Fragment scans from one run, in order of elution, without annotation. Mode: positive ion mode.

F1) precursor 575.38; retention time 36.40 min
mz = [158.96, 223.16, 243.15, 263.12, 323.87, 498.82, 507.35, 526.85, 527.23, 569.82, 572.38, 572.42, 575.29, 575.37];
intensity = [24.9, 24.3, 27.0, 24.9, 26.5, 47.1, 31.2, 22.8, 29.1, 27.0, 23.3, 47.6, 24.3, 100.0];

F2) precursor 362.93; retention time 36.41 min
mz = [80.86, 107.90, 137.13, 172.20, 226.95, 293.26, 293.54, 298.25, 328.26, 341.27, 342.32, 363.24, 363.25, 363.28];
intensity = [41.3, 34.7, 34.7, 41.3, 100.0, 40.5, 38.0, 37.2, 38.8, 35.5, 41.3, 39.7, 35.5, 37.2];

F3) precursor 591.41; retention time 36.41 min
mz = [255.23, 259.12, 271.14, 291.23, 432.34, 446.75, 447.26, 524.35, 575.41, 589.30, 589.35, 589.41, 589.80, 591.41];
intensity = [38.8, 41.3, 41.3, 49.6, 47.1, 44.6, 50.4, 40.5, 43.0, 42.1, 78.5, 49.6, 43.8, 100.0];

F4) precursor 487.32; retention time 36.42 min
mz = [119.78, 241.21, 254.86, 305.17, 317.18, 422.73, 438.85, 451.76, 465.14, 484.49, 484.60, 484.81, 485.30, 487.33];
intensity = [20.6, 15.6, 15.9, 17.9, 17.6, 22.9, 18.6, 16.9, 15.9, 15.9, 18.6, 18.9, 16.9, 100.0];

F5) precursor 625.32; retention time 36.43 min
mz = [179.07, 185.03, 198.18, 226.95, 239.18, 388.30, 426.97, 460.61, 534.18, 535.64, 621.40, 623.39, 625.31, 625.61];
intensity = [36.4, 34.4, 33.8, 38.4, 33.1, 29.2, 29.2, 34.4, 29.8, 31.1, 29.2, 29.8, 100.0, 31.1];

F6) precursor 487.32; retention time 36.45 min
mz = [216.99, 251.72, 287.15, 308.90, 324.29, 333.19, 358.67, 450.23, 484.26, 485.38, 485.39, 485.80, 487.20, 487.32];
intensity = [8.3, 8.8, 6.8, 6.5, 8.3, 7.4, 7.0, 6.5, 8.9, 8.0, 6.8, 8.2, 6.7, 100.0];

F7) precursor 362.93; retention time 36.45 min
mz = [119.46, 158.96, 163.08, 197.31, 226.96, 250.96, 263.03, 276.96, 300.88, 305.07, 361.19, 362.68, 363.27, 363.30];
intensity = [27.5, 48.5, 26.3, 37.4, 100.0, 34.5, 28.1, 28.1, 35.7, 26.3, 56.2, 34.5, 28.7, 39.8];

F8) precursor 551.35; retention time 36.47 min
mz = [133.08, 186.62, 227.12, 298.35, 308.99, 368.23, 403.23, 479.29, 526.53, 536.46, 548.38, 549.08, 551.35, 551.64];
intensity = [8.6, 8.2, 7.2, 7.5, 7.2, 7.0, 7.3, 8.2, 8.0, 7.5, 13.5, 8.5, 100.0, 13.2];

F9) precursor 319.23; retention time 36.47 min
mz = [72.10, 157.97, 161.10, 177.13, 185.06, 192.17, 211.58, 242.64, 269.15, 275.18, 278.60, 287.15, 319.16, 319.22];
intensity = [18.3, 18.7, 17.9, 19.5, 17.9, 16.3, 44.6, 17.5, 19.5, 19.5, 17.5, 19.5, 19.9, 100.0];

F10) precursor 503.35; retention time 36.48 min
mz = [112.55, 157.02, 170.12, 244.90, 249.17, 276.98, 284.87, 326.96, 391.27, 435.20, 481.13, 501.11, 501.35, 503.36];
intensity = [28.1, 26.8, 20.3, 23.8, 28.6, 23.8, 24.2, 21.6, 21.6, 21.2, 24.2, 20.8, 20.8, 100.0];

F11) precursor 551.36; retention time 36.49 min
mz = [186.08, 240.92, 259.12, 323.17, 383.17, 526.62, 548.39, 549.13, 549.40, 549.41, 551.35, 551.41, 551.63, 551.70];
intensity = [7.0, 7.0, 9.3, 8.0, 6.7, 7.5, 13.2, 7.5, 7.5, 8.0, 100.0, 8.7, 17.1, 6.7];

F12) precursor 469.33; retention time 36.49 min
mz = [165.09, 176.64, 227.14, 289.08, 313.27, 329.17, 406.04, 460.28, 466.54, 467.38, 467.53, 469.12, 469.33, 469.61];
intensity = [29.2, 22.4, 19.6, 20.1, 19.6, 24.7, 21.0, 23.7, 28.3, 24.2, 35.6, 22.8, 100.0, 29.7];

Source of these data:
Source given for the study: mouse
MS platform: maXis
Study: Autism MIA mouse model 20140808
